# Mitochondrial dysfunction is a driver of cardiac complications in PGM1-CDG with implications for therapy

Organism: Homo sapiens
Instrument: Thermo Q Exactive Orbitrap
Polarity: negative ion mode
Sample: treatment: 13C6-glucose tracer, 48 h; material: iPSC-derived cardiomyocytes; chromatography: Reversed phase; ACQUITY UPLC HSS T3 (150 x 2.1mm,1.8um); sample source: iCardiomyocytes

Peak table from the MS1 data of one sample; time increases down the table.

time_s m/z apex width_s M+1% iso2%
541 92.928 1.9e6 9 - -
541 154.928 4.1e6 10 - -
541 94.925 1.6e6 9 - -
541 156.925 1.3e6 10 - -
541 233.800 1.2e6 9 - -
541 230.801 1.1e6 9 - -
541 235.800 7.6e5 9 - -
541 233.803 7.2e5 9 - -
541 238.801 6.9e5 9 - -
541 232.799 6.2e5 9 - -
542 165.837 5.8e6 3 - -
542 216.928 3.9e6 13 - -
542 164.840 3.2e6 7 - -
542 234.802 1.9e6 9 - -
542 236.799 1.9e6 9 - -
542 231.803 1.4e6 9 - -
542 232.802 1.2e6 9 - -
542 236.804 7.4e5 9 - -
542 198.918 7.1e5 10 - -
542 336.887 7.1e5 5 - -
542 274.887 5.3e5 5 - -
542 252.905 4.4e5 9 - -
543 164.012 5.2e6 9 - -
543 166.009 1.9e6 19 - -
543 126.005 5.4e5 4 - -
543 434.864 5.0e5 7 - -
543 195.811 1.5e7 3 2 -
543 126.998 6.0e6 5 4 -
543 252.881 2.6e6 3 - -
543 201.802 1.9e6 6 - -
543 249.881 1.7e6 3 - -
543 250.880 1.5e6 3 - -
543 246.882 1.5e6 3 - -
543 248.880 1.0e6 3 - -
543 187.073 9.3e5 7 - -
543 254.883 9.1e5 3 - -
543 251.881 9.1e5 4 - -
543 193.816 8.9e5 6 - -
543 203.067 8.6e5 5 - -
543 254.878 8.0e5 3 - -
543 251.878 5.6e5 3 - -
543 252.877 5.6e5 4 - -
544 146.983 2.9e6 3 - -
544 148.980 9.9e5 25 - -
544 196.895 3.3e6 9 - -
544 399.948 1.4e6 5 19 65
545 87.009 2.8e6 4 - -
545 71.014 6.2e5 14 - -
545 134.897 1.0e6 5 - -
547 243.968 9.2e5 11 - -
547 136.893 8.3e5 8 - -
547 87.009 3.4e6 2 - -
547 202.042 1.7e6 13 22 -
547 129.033 8.1e5 3 - -
548 203.083 1.2e6 15 17 -
548 217.012 6.4e5 13 - -
548 325.007 7.2e5 13 - -
549 226.012 6.6e6 5 - -
550 116.929 1.1e7 8 - -
550 119.035 6.3e6 13 - -
550 87.009 4.1e6 3 - -
550 89.027 1.0e6 7 - -
551 187.001 1.2e7 17 4 -
551 130.944 4.2e6 11 - -
551 89.016 7.2e5 5 - -
551 89.034 6.6e5 2 - -
551 326.005 6.0e5 11 - -
551 129.033 1.6e6 5 - -
551 228.961 1.3e6 5 15 -
551 289.033 9.4e5 19 - -
552 227.961 1.1e7 10 6 3
552 218.067 8.9e6 10 9 2
552 89.033 5.9e5 3 - -
552 352.197 5.5e5 18 - -
552 313.051 5.2e5 12 - -
552 89.028 5.0e5 7 - -
552 89.028 4.9e5 11 - -
552 128.033 3.8e6 6 - -
552 225.966 5.1e5 10 - -
553 116.929 1.4e7 3 - -
553 228.961 1.1e6 5 - -
553 127.997 5.0e5 6 - -
553 274.924 4.6e5 15 - -
555 257.078 6.7e6 10 10 -
555 164.012 4.6e6 7 6 -
555 185.012 2.1e6 18 - -
555 230.914 5.7e5 14 - -
555 273.925 5.2e5 14 - -
555 274.984 5.2e5 10 - -
555 141.017 1.4e7 8 - -
555 240.049 1.1e7 11 10 1
555 236.917 7.1e5 13 - -
556 287.052 1.9e6 12 11 -
556 234.915 1.7e6 13 - -
556 273.987 9.2e5 11 - -
556 233.915 7.1e5 11 - -
556 226.012 1.0e7 11 6 2
556 205.963 1.3e6 22 - -
556 232.914 1.1e6 15 - -
556 231.915 9.9e5 14 - -
556 228.916 9.8e5 13 - -
556 276.925 6.7e5 14 - -
556 206.961 6.7e5 22 - -
557 115.921 1.4e7 10 - -
557 128.039 8.7e5 11 - -
557 144.030 4.5e5 21 - -
558 279.060 2.6e6 10 - -
558 224.023 1.4e6 10 - -
558 181.919 5.7e5 21 - -
558 128.074 4.7e5 7 - -
559 171.028 9.7e6 22 5 -
559 210.038 6.2e6 9 9 -
559 247.994 3.4e6 11 6 -
559 185.994 2.0e6 10 - -
559 204.965 1.7e6 23 - -
559 243.976 7.8e5 9 - -
559 187.991 6.9e5 10 - -
559 244.974 5.9e5 8 - -
560 238.033 8.1e5 9 - -
560 111.020 7.7e5 148 - -
561 203.068 1.4e6 12 - -
561 99.009 9.0e5 21 - -
562 171.007 7.6e6 11 - -
562 212.075 4.9e6 16 - -
562 208.983 4.0e6 21 - -
562 215.054 9.0e5 15 - -
562 201.017 5.6e5 15 - -
563 115.921 1.6e7 2 - -
563 155.002 6.4e6 7 - -
564 78.959 6.9e6 45 - -
564 253.031 6.2e5 21 - -
564 103.040 1.3e7 13 - -
564 122.025 4.5e6 18 - -
564 101.025 4.0e6 14 - -
564 75.009 2.8e6 14 - -
564 194.095 2.0e6 34 10 -
564 132.030 8.1e5 62 - -
564 118.030 7.4e5 703 - -
565 130.944 8.4e6 16 - -
565 119.035 6.1e6 15 - -
565 235.974 6.0e6 54 - -
565 121.030 4.2e6 16 - -
565 146.046 4.1e6 15 - -
565 116.921 2.3e6 15 - -
565 199.023 2.0e6 24 8 -
565 116.973 1.4e6 19 - -
565 118.927 1.2e6 159 - -
565 156.925 6.3e5 17 - -
566 87.009 1.4e7 10 - -
566 155.002 7.7e6 5 - -
566 211.929 8.5e5 22 - -
566 300.049 1.3e6 20 9 -
566 213.908 1.1e6 25 - -
567 154.928 1.7e6 18 - -
567 217.003 1.6e6 59 - -
567 174.947 7.3e5 22 - -
567 234.976 1.0e7 13 - -
567 178.973 5.1e6 9 - -
567 117.929 4.8e6 14 - -
567 236.971 4.1e6 12 - -
567 140.012 2.0e6 109 - -
567 316.978 7.4e5 44 - -
567 212.911 6.9e5 35 - -
567 210.932 6.0e5 22 - -
567 260.976 5.8e5 20 - -
567 157.012 5.7e5 46 - -
568 298.142 7.8e5 25 - -
568 141.016 1.0e6 5 - -
568 196.093 6.4e5 32 - -
568 271.940 5.8e5 46 - -
569 234.976 9.7e6 18 - -
569 130.944 8.8e6 3 - -
569 178.973 4.9e6 32 - -
569 171.007 4.2e6 5 - -
569 134.895 3.9e6 24 - -
569 156.991 1.2e6 109 - -
569 78.919 7.3e5 14 - -
569 210.090 4.4e5 24 - -
570 208.950 9.2e5 49 - -
570 127.015 5.1e5 132 - -
570 155.002 8.2e6 11 - -
570 317.976 1.1e6 50 - -
570 280.168 7.0e5 39 - -
571 306.066 9.0e5 12 - -
571 158.939 6.1e5 101 - -
572 236.971 3.8e6 38 - -
573 173.046 5.8e5 52 - -
573 238.969 5.7e5 44 - -
574 103.040 1.5e7 8 - -
574 121.030 4.7e6 51 - -
574 169.062 5.5e5 179 - -
575 130.944 8.5e6 11 - -
575 80.917 9.1e5 15 - -
576 176.057 4.7e5 15 - -
578 92.975 4.7e5 47 - -
578 146.046 4.9e6 11 - -
579 229.012 1.4e6 22 - -
580 657.125 4.6e5 17 - -
581 362.993 1.2e6 19 - -
581 217.083 3.0e6 15 - -
